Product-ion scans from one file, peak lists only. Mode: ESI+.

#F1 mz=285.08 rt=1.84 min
270.0526(100);285.0766(23);242.0581(14);
199.0711(11);189.1794(9);100.9544(8);
68.0007(7);159.0060(7);81.9683(7);
249.9826(7);261.1971(6);133.0321(6);
272.9744(6);187.9506(6)

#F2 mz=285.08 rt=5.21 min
270.0527(100);285.0763(25);242.0578(10);
197.0053(5);127.1350(5);173.1913(5);
105.0010(5);189.8039(5);246.8079(5);
133.9339(5);133.9368(4);209.8482(4);
136.0895(4);73.9287(4)

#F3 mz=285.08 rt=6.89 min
270.0526(100);285.0761(24);242.0578(12);
199.0925(11);266.9008(5);120.1274(5);
88.0801(5);67.9183(5);164.9364(5);
189.7855(4);91.1059(4);222.1420(4);
166.1659(4);166.2086(4)

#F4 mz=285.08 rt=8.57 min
270.0525(100);242.0576(13);199.0963(8);
181.2202(7);242.8589(6);240.0082(6);
195.7892(5);113.8611(5);280.0942(5);
221.9977(5);77.9953(5);209.8731(5);
186.8749(5);89.9796(4)

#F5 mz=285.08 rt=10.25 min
270.0526(100);285.0761(28);242.0572(15);
199.1018(10);127.1703(5);111.9885(5);
273.7841(5);117.9257(5);112.0204(4);
182.0435(4);235.8832(4);104.8740(4);
173.9989(4);175.8923(4)

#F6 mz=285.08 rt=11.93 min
270.0526(100);285.0763(23);242.0580(16);
269.3061(5);186.7766(5);276.2281(5);
130.9692(4);222.8977(4);92.9979(4);
150.1169(4);126.0868(4);211.1616(4);
109.1316(4);75.8988(4)

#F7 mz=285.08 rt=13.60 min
270.0527(100);285.0759(24);242.0575(14);
190.0701(5);237.0885(5);184.9895(4);
276.8956(4);153.0427(4);126.0149(4);
126.8918(4)

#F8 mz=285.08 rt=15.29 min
270.0526(100);285.0759(22);199.1109(15);
242.0578(15);204.9055(5);248.2975(5);
67.9607(5);275.8907(5);73.9778(4);
127.9864(4);110.9764(4);102.0902(4);
170.7977(4);95.9286(4)

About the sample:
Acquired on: LTQ Orbitrap
Run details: material: polyphenol standard compound; run type: standard; extract: 75% methanol with 0.1% formic acid
Title: MSn study of polyphenol standards
Keywords: Reference compounds, Standards, Polyphenols, Flavonoids, MSn fragmentation, Spectral trees
